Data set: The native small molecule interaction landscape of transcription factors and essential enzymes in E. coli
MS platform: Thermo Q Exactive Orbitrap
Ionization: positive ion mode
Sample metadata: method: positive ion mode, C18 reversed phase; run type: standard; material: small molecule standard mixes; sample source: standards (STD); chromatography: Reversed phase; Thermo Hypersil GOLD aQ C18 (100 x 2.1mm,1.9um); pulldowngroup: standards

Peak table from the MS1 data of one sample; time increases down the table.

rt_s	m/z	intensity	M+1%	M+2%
35	254.064	8.4e5	-	-
35	215.995	8.3e5	-	-
35	205.970	7.4e5	-	-
35	373.887	6.9e5	-	-
35	236.053	6.3e5	-	-
35	293.001	3.6e5	-	-
36	178.946	1.4e7	3	4
36	209.964	2.7e6	3	4
36	237.960	1.1e6	-	-
36	324.876	1.1e6	8	-
36	402.890	1.1e6	13	9
36	176.951	8.8e5	-	-
36	267.120	6.0e5	-	-
36	177.949	5.1e5	-	-
36	392.861	3.8e5	14	43
37	196.957	4.2e6	3	5
37	166.995	1.8e6	3	8
37	284.930	1.3e6	4	13
37	162.974	9.7e5	-	-
37	194.990	8.0e5	7	5
37	219.016	5.8e5	-	-
38	348.070	1.0e6	12	-
38	342.013	8.1e5	-	-
39	263.999	2.1e6	7	-
39	231.990	1.4e6	6	-
39	252.048	1.4e6	6	19
39	171.027	6.2e5	-	-
39	280.043	5.2e5	-	-
41	152.057	6.4e6	6	-
41	268.104	3.1e6	11	-
41	431.032	8.6e5	17	10
41	236.971	5.9e5	-	-
41	391.086	4.5e5	12	-
41	353.018	4.4e5	12	12
41	567.101	3.7e5	-	-
41	192.981	3.3e5	-	-
42	185.006	3.9e5	-	-
45	224.927	3.6e5	-	-
45	264.873	3.5e5	-	-
47	191.972	9.7e5	-	-
52	204.980	1.2e6	4	6
52	176.985	3.6e5	-	-
65	203.016	3.2e5	-	-
69	189.001	3.2e5	-	-
84	206.139	1.4e7	10	1
84	181.072	3.8e6	7	-
84	306.064	1.8e6	11	9
84	280.997	6.3e5	8	-
84	290.091	5.8e5	12	-
84	188.128	4.4e5	10	-
84	260.058	4.4e5	6	-
84	276.102	3.9e5	11	-
84	305.056	3.3e5	-	-
84	296.035	3.2e5	10	29
96	268.975	2.5e6	10	6
96	271.998	8.2e5	9	-
96	391.011	6.0e5	18	-
96	194.974	5.8e5	7	5
96	183.023	4.4e5	8	12
96	261.055	4.3e5	9	6
99	207.113	1.3e6	13	-
99	190.086	4.6e5	12	-
99	351.016	4.2e5	-	-
100	307.978	2.7e6	9	-
100	260.988	1.3e6	8	5
100	311.021	1.2e6	-	-
100	215.000	1.2e6	6	9
100	261.973	8.1e5	9	-
100	246.990	7.7e5	6	7
100	203.050	6.8e5	8	15
100	281.060	6.7e5	-	-
100	228.980	6.6e5	6	-
100	217.029	5.1e5	8	-
100	233.011	4.7e5	8	11
100	310.014	4.4e5	-	-
100	200.985	4.2e5	-	-
100	245.982	4.1e5	-	-
100	232.003	4.0e5	-	-
100	218.995	3.7e5	-	-
100	249.037	3.2e5	8	16
103	188.071	1.1e7	12	-
103	205.097	5.5e6	12	1
103	170.060	4.7e5	13	-
107	188.107	1.5e6	13	-
109	298.097	4.8e6	11	4
110	391.011	7.3e5	19	15
110	345.006	6.0e5	15	8
111	291.087	5.8e6	16	2
111	343.998	3.5e5	-	-
114	242.995	1.1e6	8	10
114	231.045	5.5e5	-	-
114	312.979	4.5e5	-	-
114	220.953	4.1e5	10	-
114	192.958	3.9e5	-	-
114	241.987	3.5e5	-	-
114	256.003	3.4e5	-	-
116	429.187	2.9e6	22	4
117	174.091	1.0e8	12	1
117	159.068	6.3e6	13	1
117	191.118	5.1e6	12	1
117	443.150	4.2e6	23	42
117	158.060	6.4e5	-	-
117	253.039	4.8e5	13	45
117	175.088	3.9e5	7	-
118	243.113	4.8e5	17	-
118	294.110	3.6e5	15	-
119	441.163	2.9e6	20	-
119	207.113	3.5e5	12	-
121	323.160	2.0e6	19	2
121	305.150	3.9e5	15	-
131	381.063	5.6e6	19	7
131	380.056	7.8e5	-	-
131	376.061	6.6e5	20	10
131	417.040	5.5e5	21	35
131	411.096	5.0e5	19	-
131	165.091	3.9e5	11	-
131	397.107	3.6e5	19	-
132	344.171	1.2e7	18	3
132	349.126	5.2e6	18	3
132	163.039	3.2e6	10	-
132	181.050	8.2e5	10	6
132	234.969	6.6e5	9	-
132	285.006	5.6e5	10	13
132	273.055	5.1e5	10	12
132	252.979	4.2e5	9	-
132	561.106	3.8e5	27	36
132	365.100	3.7e5	18	7
132	379.068	3.5e5	34	-
132	280.974	3.5e5	-	-
141	181.050	1.9e6	10	-
141	199.060	1.9e6	10	-
141	298.985	7.4e5	10	-
141	291.066	7.0e5	11	14
141	280.975	6.8e5	11	-
141	451.033	6.4e5	-	-
141	297.977	5.0e5	-	-
141	155.070	4.8e5	9	-
141	303.017	3.7e5	10	26
142	405.027	8.5e5	20	17
142	393.076	3.6e5	-	-
143	252.980	1.5e6	9	8
143	227.050	8.1e5	10	12
143	239.000	5.1e5	8	-
143	359.022	4.3e5	-	-
143	224.985	4.0e5	-	-
143	329.060	3.7e5	-	-
149	433.875	3.2e7	10	1
149	387.869	9.8e5	9	-
149	416.848	3.5e5	9	-
150	398.145	7.0e5	20	-
151	478.186	3.3e5	34	5
153	382.150	1.4e6	20	3
156	396.166	3.4e5	20	-
159	259.144	4.4e5	17	-
160	167.070	2.5e7	10	1
160	387.053	4.2e6	21	13
160	266.995	3.7e6	11	4
160	220.990	2.5e6	8	18
160	285.006	1.6e6	11	4
160	239.000	1.4e6	9	33
160	241.086	1.3e6	16	-
160	235.005	1.2e6	10	-
160	209.039	1.1e6	11	15
160	223.055	1.0e6	14	17
160	237.034	6.4e5	13	-
160	232.097	6.1e5	14	-
160	256.966	5.2e5	-	-
160	371.080	5.1e5	-	-
160	259.076	4.7e5	12	17
160	389.118	4.7e5	-	-
160	357.091	4.2e5	-	-
160	407.128	4.0e5	-	-
160	253.016	3.9e5	-	-
160	223.028	3.8e5	-	-
160	274.977	3.6e5	8	27
160	375.102	3.5e5	-	-
160	265.987	3.4e5	-	-
160	386.045	3.3e5	-	-
160	271.027	3.3e5	-	-
160	269.033	3.2e5	-	-
164	252.980	2.2e6	9	7
164	175.037	1.4e6	9	-
164	153.055	8.3e5	11	-
164	329.113	6.9e5	18	-
164	359.022	6.4e5	-	-
164	213.034	4.2e5	9	13
164	275.139	3.9e5	15	-
169	151.076	4.2e6	12	-
169	297.006	3.3e6	12	6
169	197.081	1.7e6	10	-
169	391.048	1.4e6	19	11
169	240.980	1.2e6	9	6
169	405.063	9.1e5	19	-
169	212.985	8.7e5	6	-
169	335.021	7.1e5	-	-
169	219.063	6.0e5	12	-
169	447.074	5.9e5	-	-
169	245.985	5.2e5	10	-
169	257.060	4.9e5	10	15
169	393.113	4.7e5	-	-
169	340.027	4.4e5	21	-
169	263.996	4.4e5	-	-
169	196.073	4.2e5	12	-
169	410.181	4.1e5	21	-
169	245.011	3.9e5	-	-
169	281.034	3.8e5	10	8
169	286.977	3.4e5	-	-
170	155.070	3.8e6	9	-
170	254.995	3.2e6	9	4
170	349.037	1.9e6	16	9
170	177.052	1.3e6	8	-
170	363.053	6.8e5	-	-
170	229.065	6.6e5	10	-
170	351.102	5.8e5	-	-
170	243.045	5.8e5	11	-
170	253.988	5.7e5	-	-
170	337.086	4.7e5	-	-
170	273.006	4.7e5	-	-
170	348.030	4.4e5	-	-
170	225.956	3.9e5	-	-
170	249.993	3.8e5	-	-
170	227.000	3.8e5	8	9
170	257.033	3.6e5	12	-
170	288.123	3.5e5	18	-
170	211.977	3.4e5	-	-
172	233.129	5.0e5	-	-
175	162.092	8.2e6	11	-
175	262.016	2.1e6	11	8
176	241.086	2.1e6	16	-
176	342.134	8.5e5	20	3
177	453.344	4.4e5	24	-
177	322.129	4.1e5	18	-
178	219.077	1.1e6	13	-
178	174.055	6.3e5	10	-
178	201.066	4.7e5	11	-
180	349.176	8.3e5	19	3
181	318.161	4.5e6	22	2
187	411.219	4.5e5	24	3
187	394.129	3.6e5	28	-
191	346.119	1.2e6	20	-
192	163.039	1.2e7	10	1
192	485.192	1.4e6	28	6
192	262.964	5.1e5	-	-
192	280.974	4.5e5	-	-
192	419.134	3.6e5	23	-
193	301.068	2.4e6	16	2
193	251.070	2.0e6	18	-
193	279.065	1.5e6	20	-
193	405.063	7.1e5	-	-
193	347.103	4.1e5	17	-
193	379.011	3.8e5	21	7
194	169.086	3.8e7	10	1
194	191.068	8.7e6	10	-
194	269.011	7.1e6	10	4
194	411.110	6.4e6	21	13
194	279.086	5.9e6	15	2
194	431.136	3.6e6	21	11
194	261.042	2.7e6	8	7
194	211.094	2.7e6	10	-
194	391.084	2.4e6	20	15
194	381.149	1.7e6	20	-
194	189.055	1.3e6	9	-
194	287.021	1.2e6	10	16
194	168.078	1.1e6	-	-
194	203.128	9.9e5	11	-
194	359.146	9.9e5	19	-
194	264.008	9.3e5	9	10
194	268.003	9.1e5	-	-
194	401.175	8.6e5	19	-
194	253.038	8.4e5	8	7
194	243.065	8.4e5	14	-
194	239.971	8.3e5	7	7
194	395.138	8.3e5	-	-
194	271.049	8.3e5	12	-
194	243.081	8.2e5	11	-
194	351.107	8.0e5	19	-
194	275.058	7.8e5	12	8
194	225.021	7.6e5	8	-
194	410.102	6.9e5	-	-
194	379.133	6.7e5	24	-
194	415.164	6.3e5	22	-
194	261.076	5.8e5	17	13
194	167.070	5.5e5	9	-
194	521.110	5.3e5	30	14
194	321.045	5.3e5	16	-
194	217.143	5.2e5	14	-
194	263.107	5.2e5	15	-
194	240.008	4.5e5	-	-
194	406.108	4.5e5	31	-
194	390.076	4.4e5	-	-
194	171.101	4.3e5	-	-
194	267.015	4.2e5	-	-
194	225.992	4.2e5	-	-
194	421.117	4.1e5	-	-
194	409.115	4.0e5	-	-
194	257.060	4.0e5	14	-
194	437.089	3.8e5	20	-
194	157.122	3.8e5	11	-
194	349.092	3.7e5	-	-
194	288.066	3.7e5	27	-
194	185.117	3.7e5	-	-
194	245.070	3.7e5	-	-
194	245.096	3.5e5	-	-
194	153.091	3.4e5	-	-
194	243.031	3.4e5	-	-
194	242.036	3.3e5	-	-
194	271.075	3.3e5	-	-
196	469.197	3.9e6	28	5
199	255.065	6.8e5	17	-
200	247.133	2.1e7	17	1
200	229.122	8.1e6	16	1
200	287.125	6.6e6	17	2
200	187.112	3.6e6	14	-
200	201.127	3.0e6	16	-
200	365.068	2.1e6	18	5
200	219.138	1.3e6	17	-
200	265.143	1.0e6	15	-
200	205.122	8.0e5	14	-
200	173.133	7.7e5	15	-
200	173.096	6.4e5	14	-
200	351.089	6.0e5	17	12
200	337.073	5.7e5	15	10
200	551.262	5.6e5	35	-
200	203.143	5.2e5	15	-
200	186.104	5.0e5	-	-
200	211.112	5.0e5	14	-
200	325.123	4.3e5	15	21
200	163.075	3.6e5	-	-
200	583.199	3.6e5	32	-
200	378.076	3.5e5	-	-
200	279.159	3.2e5	20	-
201	337.155	4.1e5	23	-
202	251.070	2.3e7	17	2
202	279.065	1.3e7	19	2
202	396.144	3.3e6	24	4
203	382.128	2.4e7	24	3
203	301.047	5.0e5	16	-
203	436.048	4.1e5	25	10
205	241.204	3.6e6	30	-
205	249.148	5.0e5	-	-
205	467.160	3.5e5	31	-
206	451.201	9.1e5	32	7
207	161.060	8.3e7	12	-
207	243.101	9.0e6	16	1
207	410.160	4.4e6	25	4
207	183.042	3.1e6	11	-
207	260.984	2.9e6	11	2
207	278.995	2.0e6	11	30
207	216.995	1.4e6	10	-
207	421.037	6.1e5	22	-
207	263.023	5.9e5	13	-
207	245.012	5.4e5	8	-
207	459.177	4.5e5	28	-
207	253.065	4.5e5	-	-
207	293.011	3.8e5	-	-
207	242.094	3.4e5	-	-
207	268.045	3.4e5	-	-
207	232.989	3.4e5	-	-
208	363.031	2.8e6	23	-
208	235.005	1.0e6	10	5
208	381.042	4.5e5	33	-
209	409.176	6.4e6	24	3
209	253.016	2.9e6	11	6
209	369.042	2.1e6	22	8
209	477.063	1.2e6	27	-
209	351.031	1.1e6	20	-
209	353.096	6.1e5	20	-
209	267.031	5.7e5	10	16
209	383.057	5.2e5	24	-
209	174.091	4.7e5	-	-
209	163.075	4.3e5	-	-
209	223.028	4.1e5	-	-
209	241.065	3.8e5	-	-
209	266.024	3.7e5	-	-
209	353.069	3.6e5	-	-
209	205.017	3.4e5	-	-
209	339.080	3.2e5	24	-
210	275.091	2.3e7	16	2
210	297.073	1.5e6	15	-
210	347.021	1.5e6	18	-
210	329.010	1.1e6	17	14
210	169.049	8.6e5	10	-
210	368.128	5.0e5	21	-
210	361.036	4.3e5	14	-
213	469.176	6.0e6	30	5
213	342.264	2.4e6	20	3
213	405.099	1.1e6	21	-
213	531.131	6.1e5	27	16
213	417.098	3.3e5	27	-
214	225.110	1.3e7	11	1
214	459.167	1.2e7	25	13
214	217.143	6.4e6	12	-
214	275.057	6.1e6	10	7
214	231.159	3.2e6	14	-
214	203.128	2.6e6	11	-
214	443.195	2.4e6	21	-
214	185.117	2.0e6	10	-
214	429.206	1.9e6	22	-
214	171.138	1.8e6	11	-
214	289.073	1.7e6	13	11
